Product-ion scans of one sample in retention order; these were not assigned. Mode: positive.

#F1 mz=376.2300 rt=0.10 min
LARGE [> 30 %]: 359.1371 341.1859 157.0474 99.0299 | MEDIUM [10–30 %]: 358.1756 313.2494 | SMALL [≤ 10 %]: 331.1668 299.3004 246.2481 169.1164 123.1080 115.1558 113.0445 97.1225

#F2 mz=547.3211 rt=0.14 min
LARGE [> 30 %]: 547.3209 530.3169 529.3732 528.6971 512.3381 417.3012 | MEDIUM [10–30 %]: 503.2683 502.3250 489.4072 487.3631 459.2619 449.1235 427.1705 374.1263

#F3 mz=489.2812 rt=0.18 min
LARGE [> 30 %]: 480.8717 472.2134 471.2671 | MEDIUM [10–30 %]: 454.3011 445.2523 443.3236 429.1801 412.2406 401.2007 391.0560 369.1111 359.2668 357.2100 287.0695

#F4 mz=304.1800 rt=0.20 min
LARGE [> 30 %]: 287.1406 | MEDIUM [10–30 %]: 268.9726 99.0073 | SMALL [≤ 10 %]: 259.1985 241.1561 227.1780 215.2287 185.1956 169.0552 157.1456 113.0879 97.0936

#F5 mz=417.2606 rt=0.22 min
LARGE [> 30 %]: 401.2117 | MEDIUM [10–30 %]: 400.4030 383.1711 373.2267 355.2681 341.1831 | SMALL [≤ 10 %]: 358.3038 337.1890 169.1971 157.1622 123.1102 113.1396 109.1255 99.0491

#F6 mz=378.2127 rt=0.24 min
LARGE [> 30 %]: 361.1410 360.1329 343.1983 157.0839 115.0675 113.0868 111.1036 98.9993 97.0467 | MEDIUM [10–30 %]: 315.2080 248.2266 141.0584 123.1203 101.1057

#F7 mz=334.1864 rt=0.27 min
LARGE [> 30 %]: 317.2081 316.1510 | MEDIUM [10–30 %]: 299.1125 171.0479 169.1143 167.1921 157.1510 149.1647 123.1044 115.1262 113.1101 111.1401 109.1359 99.1209

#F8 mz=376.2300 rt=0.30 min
LARGE [> 30 %]: 359.1684 341.1176 157.0374 99.0341 | MEDIUM [10–30 %]: 358.3411 331.0924 313.1373 | SMALL [≤ 10 %]: 299.0670 246.2565 169.1045 123.0964 115.0868 113.1185 97.0973

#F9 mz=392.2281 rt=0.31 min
LARGE [> 30 %]: 375.2809 374.3955 357.2729 157.1055 113.1451 | MEDIUM [10–30 %]: 341.3281 329.2379 262.1552 141.1327 123.1194 115.1341 111.1519 101.1024 99.0714

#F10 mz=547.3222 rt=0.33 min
LARGE [> 30 %]: 547.3167 530.2751 529.4181 528.6833 512.3308 449.1162 417.2697 | MEDIUM [10–30 %]: 511.6186 489.2314 487.1693 470.3052 459.3203 427.2371 357.1959

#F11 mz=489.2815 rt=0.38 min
LARGE [> 30 %]: 480.8212 472.2584 471.2942 454.2578 | MEDIUM [10–30 %]: 453.2139 445.2677 443.4012 429.1260 426.3918 425.3062 401.2571 391.1525 359.2576 299.3158

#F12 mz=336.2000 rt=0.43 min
LARGE [> 30 %]: 319.1489 318.1939 | MEDIUM [10–30 %]: 301.2419 291.2917 278.3276 276.2531 131.1646 115.1409 101.1275 | SMALL [≤ 10 %]: 290.3600 269.2037 243.2427 121.1175 111.1095

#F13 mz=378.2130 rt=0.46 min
LARGE [> 30 %]: 361.1888 360.2873 157.0703 115.0235 99.0483 97.0521 | MEDIUM [10–30 %]: 343.2805 318.3054 315.3210 248.1643 141.0756 139.1412 123.0708 101.0681

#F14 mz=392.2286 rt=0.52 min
LARGE [> 30 %]: 375.1842 374.1584 | MEDIUM [10–30 %]: 357.1997 347.2447 341.1672 329.2051 157.1408 127.0732 123.1497 115.1413 113.0519 99.0786 | SMALL [≤ 10 %]: 171.1304 169.1587

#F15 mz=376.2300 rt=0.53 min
LARGE [> 30 %]: 359.2138 341.2195 157.0585 99.0855 | MEDIUM [10–30 %]: 358.3479 331.1497 97.1361 | SMALL [≤ 10 %]: 313.1260 299.2543 246.2510 169.0954 115.0812 113.1222 111.1257

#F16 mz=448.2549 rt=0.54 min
LARGE [> 30 %]: 431.2013 413.1770 318.2054 169.0705 | MEDIUM [10–30 %]: 430.3593 403.2627 385.1472 371.0952 157.0589 123.0534 115.0739 113.0856 99.0539 97.0727

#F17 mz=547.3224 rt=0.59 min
LARGE [> 30 %]: 530.2086 529.2890 528.6127 417.2756 | MEDIUM [10–30 %]: 512.3818 511.3056 489.3703 487.4239 459.2656 449.2201 443.2714 359.1237 343.2351 303.1891

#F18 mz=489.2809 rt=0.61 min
LARGE [> 30 %]: 480.8125 472.2456 471.1860 454.3128 | MEDIUM [10–30 %]: 453.3990 444.3134 443.4825 431.2971 429.2498 426.3320 401.3800 391.1519 369.1493 359.2887

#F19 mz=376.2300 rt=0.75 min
LARGE [> 30 %]: 359.1752 341.1909 157.0190 99.0126 | MEDIUM [10–30 %]: 358.3140 331.2224 97.0630 | SMALL [≤ 10 %]: 376.2309 313.1557 299.0775 246.0220 169.1875 123.0695 113.1527

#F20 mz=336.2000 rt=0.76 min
LARGE [> 30 %]: 319.1708 318.1485 | MEDIUM [10–30 %]: 301.1841 300.1977 285.0261 276.2399 123.0816 115.0012 99.1141 97.0357 | SMALL [≤ 10 %]: 291.2503 290.2080 222.1977 125.0947

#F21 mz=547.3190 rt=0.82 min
LARGE [> 30 %]: 530.3574 529.4285 528.6827 512.3305 487.2551 449.1567 417.2076 | MEDIUM [10–30 %]: 538.4613 511.4499 489.3401 459.4192 427.3113 401.1089 359.2851

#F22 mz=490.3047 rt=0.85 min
LARGE [> 30 %]: 474.3668 473.3871 456.3750 431.1782 | MEDIUM [10–30 %]: 447.3754 445.4128 433.3381 429.4085 428.3015 403.2660 393.1952 391.2253 377.3411 361.1915

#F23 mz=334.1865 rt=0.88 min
LARGE [> 30 %]: 317.1036 316.2514 101.0270 | MEDIUM [10–30 %]: 299.1523 289.1751 271.1353 169.1237 157.1389 123.1641 115.0930 113.0088 109.1323 99.0495 97.0807

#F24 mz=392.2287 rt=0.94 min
LARGE [> 30 %]: 375.1857 374.2930 357.1956 | MEDIUM [10–30 %]: 329.1979 157.0499 149.1545 141.0491 127.1343 123.1509 115.0254 113.0489 111.1117 99.0032 97.0594

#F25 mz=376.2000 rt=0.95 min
LARGE [> 30 %]: 359.0661 341.1429 157.0528 99.0463 | MEDIUM [10–30 %]: 97.1185 | SMALL [≤ 10 %]: 331.2677 313.1555 299.1817 246.1615 169.1313 123.1271 115.1206 113.0980 111.0998

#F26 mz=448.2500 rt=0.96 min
LARGE [> 30 %]: 431.2180 318.2368 | MEDIUM [10–30 %]: 430.3102 413.3150 403.3015 385.1750 371.2760 169.1279 157.0876 115.0447 113.0185 109.0603 99.1214 97.0564

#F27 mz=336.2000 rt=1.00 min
LARGE [> 30 %]: 319.1227 318.1743 | MEDIUM [10–30 %]: 301.2361 276.2655 222.1287 131.0437 | SMALL [≤ 10 %]: 292.2022 285.2173 278.0569 248.1871 206.1689 157.0831 113.1315 101.0853

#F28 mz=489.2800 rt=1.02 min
LARGE [> 30 %]: 480.7835 472.3032 471.3074 454.3163 | MEDIUM [10–30 %]: 453.5394 445.2741 443.3320 431.2099 429.1019 426.3792 401.2618 391.0357 369.2054 359.1829

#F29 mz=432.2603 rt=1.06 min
LARGE [> 30 %]: 416.2595 415.2651 | MEDIUM [10–30 %]: 398.3429 | SMALL [≤ 10 %]: 397.2743 389.2558 387.3339 375.2296 373.2615 356.3239 345.2740 335.1780 303.2473 141.0959 113.0746

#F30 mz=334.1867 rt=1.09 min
LARGE [> 30 %]: 317.2379 316.2147 171.1084 101.1167 97.0643 | MEDIUM [10–30 %]: 299.1996 167.1329 157.1117 149.0631 123.1077 115.0876 113.0852 111.1376 99.0253

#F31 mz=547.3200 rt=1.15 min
LARGE [> 30 %]: 530.3989 529.4524 528.6693 512.3052 489.3271 417.2654 | MEDIUM [10–30 %]: 503.4536 502.3297 501.2997 487.3705 484.2823 449.1678 427.1418 245.2460

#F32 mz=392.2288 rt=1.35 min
LARGE [> 30 %]: 375.1513 374.0930 113.0561 | MEDIUM [10–30 %]: 357.2276 347.1725 329.1476 157.0242 115.1038 111.0259 99.0302 97.0975 | SMALL [≤ 10 %]: 141.1336 125.0501 123.1306

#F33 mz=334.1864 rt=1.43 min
LARGE [> 30 %]: 317.1486 171.1864 | MEDIUM [10–30 %]: 316.1733 299.1137 169.1715 167.0776 157.1624 149.0243 115.0521 113.0421 111.1319 101.0405 99.1115 97.0836

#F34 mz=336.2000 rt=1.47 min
LARGE [> 30 %]: 318.2435 318.2107 318.1772 276.1322 208.1666 162.9107 131.0701 123.0802 115.0748 113.0598 111.0419 101.0601 99.0440 97.0646

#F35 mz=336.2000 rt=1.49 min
LARGE [> 30 %]: 319.1014 318.1901 | MEDIUM [10–30 %]: 301.1382 276.2664 272.2558 248.2122 222.1285 114.9177 113.0973 111.1249 99.1091 97.1155 | SMALL [≤ 10 %]: 290.1768 95.0273

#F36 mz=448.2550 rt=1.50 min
LARGE [> 30 %]: 431.1929 430.4585 413.1975 318.1566 169.0494 | MEDIUM [10–30 %]: 403.2340 385.2025 371.2702 157.0671 141.1157 123.0587 115.0260 109.0186 99.0299

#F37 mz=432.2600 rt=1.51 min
LARGE [> 30 %]: 415.2581 | MEDIUM [10–30 %]: 414.4561 397.2092 | SMALL [≤ 10 %]: 387.2108 381.2305 369.1833 355.0539 302.2948 113.0843 111.1273 99.1089

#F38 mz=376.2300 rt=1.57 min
LARGE [> 30 %]: 359.0218 341.1762 157.0584 99.0389 | MEDIUM [10–30 %]: 113.0484 97.0632 | SMALL [≤ 10 %]: 359.7400 331.2608 313.1479 299.1552 246.1389 169.1291 123.1238 111.1137

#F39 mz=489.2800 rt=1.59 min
LARGE [> 30 %]: 489.2744 480.7682 472.3115 471.2018 | MEDIUM [10–30 %]: 454.2404 453.3188 445.2505 431.1636 429.2470 401.1012 391.1248 359.2014 283.0512 | SMALL [≤ 10 %]: 425.1898

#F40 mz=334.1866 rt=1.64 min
LARGE [> 30 %]: 317.1292 316.1457 97.1010 | MEDIUM [10–30 %]: 299.1995 215.1036 171.1260 169.0459 157.0150 149.1156 123.0304 115.0685 113.1463 101.0624 99.1152

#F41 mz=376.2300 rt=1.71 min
LARGE [> 30 %]: 359.2404 341.1211 157.0601 99.0058 | MEDIUM [10–30 %]: 358.3207 313.2434 | SMALL [≤ 10 %]: 331.2335 299.1554 246.2550 169.0571 141.0920 123.0546 114.9672 113.0733

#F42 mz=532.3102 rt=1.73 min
LARGE [> 30 %]: 524.8438 516.2619 515.2211 498.3450 473.4360 403.2896 | MEDIUM [10–30 %]: 497.3662 489.2456 487.3322 475.3513 472.7857 445.3345 435.2241 343.1824

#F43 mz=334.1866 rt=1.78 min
LARGE [> 30 %]: 317.2066 316.2320 113.1157 97.1147 | MEDIUM [10–30 %]: 299.2373 289.2666 271.2124 171.1560 169.1714 167.1415 157.0357 149.1472 111.0473 101.0437

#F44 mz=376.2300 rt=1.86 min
LARGE [> 30 %]: 359.1564 341.1271 156.9960 99.0696 | MEDIUM [10–30 %]: 358.4303 | SMALL [≤ 10 %]: 331.1670 313.1478 246.1617 169.0510 123.1112 115.1442 113.0676 111.1108 97.0574

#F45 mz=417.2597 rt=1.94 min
LARGE [> 30 %]: 401.1455 | MEDIUM [10–30 %]: 400.2606 383.1334 373.1345 355.2154 341.1220 157.0207 98.9812 | SMALL [≤ 10 %]: 195.1848 171.0192 169.1080 123.0412 113.0812 111.0627

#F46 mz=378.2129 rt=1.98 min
LARGE [> 30 %]: 361.2025 360.1158 157.0354 99.0898 97.0988 | MEDIUM [10–30 %]: 342.9882 318.2228 248.1351 123.0984 115.1052 113.0725 111.0877 | SMALL [≤ 10 %]: 333.3109 155.1701

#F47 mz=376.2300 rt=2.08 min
LARGE [> 30 %]: 359.1781 330.9987 157.0551 | MEDIUM [10–30 %]: 358.4177 341.1161 99.0162 | SMALL [≤ 10 %]: 313.1846 169.0698 123.0730 115.0586 113.1368 111.1417 97.0801

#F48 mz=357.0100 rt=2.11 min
LARGE [> 30 %]: 357.0095 | MEDIUM [10–30 %]: 311.0035 296.9878 247.0931 | SMALL [≤ 10 %]: 338.9988 313.0191 310.0098 295.9949 295.0099 267.0138 252.9981 248.0964 240.9982 143.0818

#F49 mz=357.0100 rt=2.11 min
LARGE [> 30 %]: 339.0196 311.0565 296.9500 295.0208 | MEDIUM [10–30 %]: 313.0855 247.1689 | SMALL [≤ 10 %]: 340.1279 338.0184 310.2054 241.1150

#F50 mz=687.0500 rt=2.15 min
LARGE [> 30 %]: 687.0481 | MEDIUM [10–30 %]: 331.0456 | SMALL [≤ 10 %]: 641.0439 597.0548 579.0427 572.0166 567.0400 554.0104 535.0515 527.9941 526.0143 394.9649 332.0488 287.0561

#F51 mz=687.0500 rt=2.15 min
LARGE [> 30 %]: 687.0534 | MEDIUM [10–30 %]: 641.0421 | SMALL [≤ 10 %]: 670.0281 669.0723 668.1567 642.0363 640.0594 597.1685 580.0416 579.0566 567.1036 554.0319 535.0698 331.0536

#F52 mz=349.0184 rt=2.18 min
LARGE [> 30 %]: 305.0395 | MEDIUM [10–30 %]: 261.0372 | SMALL [≤ 10 %]: 331.2879 215.0342

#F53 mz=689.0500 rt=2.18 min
LARGE [> 30 %]: 689.0469 | MEDIUM [10–30 %]: 331.0458 287.0559 | SMALL [≤ 10 %]: 643.0414 599.0512 581.0416 569.0400 556.0082 537.0499 528.0151 396.9565 332.0490 269.0458 225.0553

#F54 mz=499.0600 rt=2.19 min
LARGE [> 30 %]: 481.2427 366.0021 | MEDIUM [10–30 %]: 490.1382 482.4179 437.0669 383.9850 365.1297 | SMALL [≤ 10 %]: 492.8360 480.2300 455.0739 453.2283 293.1233 247.0968 160.1154

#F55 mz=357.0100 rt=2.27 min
LARGE [> 30 %]: 339.0158 310.9377 297.0750 294.9157 | MEDIUM [10–30 %]: 340.1064 321.2033 313.0281 311.9907 247.1726 | SMALL [≤ 10 %]: 325.0484 298.0534 295.9951 256.9974 241.1259

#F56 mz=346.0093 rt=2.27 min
LARGE [> 30 %]: 302.0192 258.0302 112.0997 | MEDIUM [10–30 %]: 243.0069 214.0394 212.0248 199.0169 186.0455 | SMALL [≤ 10 %]: 230.0352 229.9989 217.0275 214.0531 186.0091 168.0348

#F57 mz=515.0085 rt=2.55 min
LARGE [> 30 %]: 268.9990 186.9958 104.9923

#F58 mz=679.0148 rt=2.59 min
LARGE [> 30 %]: 268.9990 186.9958 | MEDIUM [10–30 %]: 104.9923 | SMALL [≤ 10 %]: 350.9191

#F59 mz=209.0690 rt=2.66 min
LARGE [> 30 %]: 209.0678 | MEDIUM [10–30 %]: 192.0961 191.0896 | SMALL [≤ 10 %]: 191.8093 161.2058 147.9907 119.8480 118.0789 92.0206

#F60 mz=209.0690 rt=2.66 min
LARGE [> 30 %]: 192.1481 191.1113 | MEDIUM [10–30 %]: 149.1238 | SMALL [≤ 10 %]: 181.2287 177.2039 167.1569 151.0986 97.0272

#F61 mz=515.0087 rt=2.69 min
LARGE [> 30 %]: 268.9990 186.9958 104.9923

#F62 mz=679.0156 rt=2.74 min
LARGE [> 30 %]: 268.9989 186.9958 | MEDIUM [10–30 %]: 104.9922 | SMALL [≤ 10 %]: 350.9191 268.9182

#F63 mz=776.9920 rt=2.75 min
LARGE [> 30 %]: 694.9977 613.0424 | MEDIUM [10–30 %]: 679.0530 | SMALL [≤ 10 %]: 719.1042 612.1654 597.0875 531.0555 448.9858

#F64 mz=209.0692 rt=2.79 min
LARGE [> 30 %]: 209.0672 | MEDIUM [10–30 %]: 192.0961 191.0908 | SMALL [≤ 10 %]: 191.1075 182.8759 177.8688 161.8288 135.0811 114.8810

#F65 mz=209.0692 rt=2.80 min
LARGE [> 30 %]: 192.1097 191.1666 | MEDIUM [10–30 %]: 167.2120 163.1656 151.1744 149.1331 113.0858 | SMALL [≤ 10 %]: 194.1258 181.9403 148.1886

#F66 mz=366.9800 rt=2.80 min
LARGE [> 30 %]: 284.8896 202.9698 202.8864 186.9958 120.9664 | MEDIUM [10–30 %]: 186.9125 104.9924 | SMALL [≤ 10 %]: 307.0952 284.9727 268.9159 253.0872 203.0294 123.0419

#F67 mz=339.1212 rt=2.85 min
LARGE [> 30 %]: 339.1189 | MEDIUM [10–30 %]: 225.0533 209.0791 175.0345 | SMALL [≤ 10 %]: 279.1211 278.8727 256.9654 251.1261 251.0881 223.0949 209.0577 193.0839 181.0842 123.0420

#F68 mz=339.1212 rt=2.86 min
LARGE [> 30 %]: 321.1621 279.1123 251.1268 225.0305 209.0638 | MEDIUM [10–30 %]: 281.1903 267.0932 265.1204 257.0370 239.1426 207.0311 193.0460 181.1293 138.9992

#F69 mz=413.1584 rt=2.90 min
LARGE [> 30 %]: 395.1878 339.0901 325.1224 283.0681 224.9846 223.0731 | MEDIUM [10–30 %]: 353.2169 331.0564 313.0764 299.0612 281.0949 267.0623 253.0590 209.0642

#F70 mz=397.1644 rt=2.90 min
LARGE [> 30 %]: 309.1693 283.0971 267.1206 237.1102 209.0790 207.0993 137.0577 123.0418 | MEDIUM [10–30 %]: 251.1261 225.0536 193.0841 180.0550 137.0364 121.0627

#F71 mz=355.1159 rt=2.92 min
LARGE [> 30 %]: 337.1170 309.2423 295.0792 281.1942 267.1637 225.0450 209.0062 | MEDIUM [10–30 %]: 297.1588 283.1105 255.1138 239.1530 223.0881 181.0987 123.0097

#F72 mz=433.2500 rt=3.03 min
LARGE [> 30 %]: 416.2498 415.3199 | MEDIUM [10–30 %]: 398.2077 397.4260 387.3425 375.2878 373.2425 345.1704 303.1476 | SMALL [≤ 10 %]: 401.2715 333.2527 321.0171 319.3004 300.9926

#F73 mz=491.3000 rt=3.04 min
LARGE [> 30 %]: 474.3258 473.3208 | MEDIUM [10–30 %]: 472.5265 459.2889 456.2318 455.2436 433.2611 431.1742 417.2655 403.2397 391.2415 361.1222 301.1945 | SMALL [≤ 10 %]: 447.3336

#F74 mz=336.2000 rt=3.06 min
LARGE [> 30 %]: 319.2173 318.2106 277.2424 | MEDIUM [10–30 %]: 301.0807 300.2918 290.3391 206.2510 131.0701 123.1313 115.0901 101.0692 | SMALL [≤ 10 %]: 278.2003 157.1847 113.1123

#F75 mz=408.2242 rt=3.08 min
LARGE [> 30 %]: 391.1910 390.3324 97.0639 | MEDIUM [10–30 %]: 389.2988 373.1831 348.2379 345.2633 278.1378 169.1130 157.1216 123.1156 115.0612 112.9845 99.1029

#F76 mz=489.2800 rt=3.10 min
LARGE [> 30 %]: 480.8935 472.2843 471.3257 401.2535 359.2423 299.2591 | MEDIUM [10–30 %]: 457.2633 454.2989 443.3389 429.3175 415.3480 391.1636 285.1777 271.1246

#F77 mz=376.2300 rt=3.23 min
LARGE [> 30 %]: 359.1961 341.1823 157.0587 99.0168 | MEDIUM [10–30 %]: 358.4267 331.2751 299.1919 | SMALL [≤ 10 %]: 316.2447 313.1555 246.2430 169.1371 123.0904 115.0625 113.0477

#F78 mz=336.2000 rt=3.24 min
LARGE [> 30 %]: 318.2131 307.8911 277.1401 273.1834 258.2377 147.9377 131.0697 120.0913 111.0802 101.0594 99.0442 97.0649 | MEDIUM [10–30 %]: 142.1016

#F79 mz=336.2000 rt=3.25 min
LARGE [> 30 %]: 319.1778 318.2899 277.2345 | MEDIUM [10–30 %]: 301.2484 285.2347 278.1471 248.1788 123.1449 97.1348 | SMALL [≤ 10 %]: 292.3017 290.2379 164.1421 115.0725 113.1266

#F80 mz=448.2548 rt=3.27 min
LARGE [> 30 %]: 431.1951 413.1209 318.1752 | MEDIUM [10–30 %]: 430.2558 385.1127 371.2928 204.1039 169.0412 157.0656 123.0905 115.1088 113.0113 99.0443 97.1089

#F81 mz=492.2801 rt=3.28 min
LARGE [> 30 %]: 492.2865 475.3229 474.6511 473.8008 432.2714 | MEDIUM [10–30 %]: 457.2132 415.3663 392.6954 362.2709 157.0746 141.0673 123.0846 113.0880 111.0445

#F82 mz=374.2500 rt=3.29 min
LARGE [> 30 %]: 357.2018 | MEDIUM [10–30 %]: 356.3512 339.2592 329.1619 297.1471 146.0913 86.1085 | SMALL [≤ 10 %]: 355.3874 338.4142 314.3452 311.1359 169.1544 112.9596 111.1102

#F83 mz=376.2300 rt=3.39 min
LARGE [> 30 %]: 359.1628 341.1154 157.0214 98.9982 | MEDIUM [10–30 %]: 358.3586 331.1006 169.0509 113.1266 | SMALL [≤ 10 %]: 316.3012 313.2043 299.1420 246.1195 123.1177 111.0583

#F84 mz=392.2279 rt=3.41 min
LARGE [> 30 %]: 375.2517 374.1795 357.2557 157.0796 | MEDIUM [10–30 %]: 332.1858 329.1775 280.1441 113.1333 99.0355 97.0673 | SMALL [≤ 10 %]: 347.2292 123.0844 111.1427 101.1408

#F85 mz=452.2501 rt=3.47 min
LARGE [> 30 %]: 435.1897 434.2776 433.3556 113.0614 98.9943 | MEDIUM [10–30 %]: 416.3301 407.3118 394.3037 393.2134 392.1857 157.1057 123.0935 115.0233 111.1060

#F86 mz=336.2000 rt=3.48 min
LARGE [> 30 %]: 319.1428 318.2166 | MEDIUM [10–30 %]: 301.1711 300.1991 248.3051 222.1274 99.0921 | SMALL [≤ 10 %]: 290.1328 276.0010 273.2606 247.2371 201.1665 123.0882 115.1514

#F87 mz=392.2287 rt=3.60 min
LARGE [> 30 %]: 375.1551 374.2560 357.1599 | MEDIUM [10–30 %]: 373.3392 341.1012 332.2129 329.0035 169.0778 157.1008 123.0579 115.0465 113.0110 99.0340 97.0177

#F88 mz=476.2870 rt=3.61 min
LARGE [> 30 %]: 460.3450 459.2948 | MEDIUM [10–30 %]: 458.4966 442.2202 441.3412 417.1728 | SMALL [≤ 10 %]: 431.4050 419.2935 403.2619 389.3064 379.1891 377.2837 363.2217 347.2101

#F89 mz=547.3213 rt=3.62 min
LARGE [> 30 %]: 530.3146 529.4497 417.2603 | MEDIUM [10–30 %]: 538.3875 528.7012 512.2986 501.2892 489.3779 487.3075 459.3366 449.1682 418.2425 | SMALL [≤ 10 %]: 503.4067 470.3892

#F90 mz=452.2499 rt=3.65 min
LARGE [> 30 %]: 435.2880 434.2611 433.2818 392.2148 157.0674 123.0379 112.9989 111.0532 99.0420 97.0716 | MEDIUM [10–30 %]: 418.2528 391.3635 322.2509 137.1193

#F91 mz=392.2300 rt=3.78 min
LARGE [> 30 %]: 375.2742 374.3763 357.1389 | MEDIUM [10–30 %]: 373.3572 329.2342 171.1829 157.1246 141.1154 127.0271 123.1329 115.1086 112.9930 99.0243 97.0871

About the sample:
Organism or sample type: Homo sapiens
Mass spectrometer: LTQ Velos ETD
Material: blood plasma
Method: LC-MS/MS lipidomics, positive mode
Dataset: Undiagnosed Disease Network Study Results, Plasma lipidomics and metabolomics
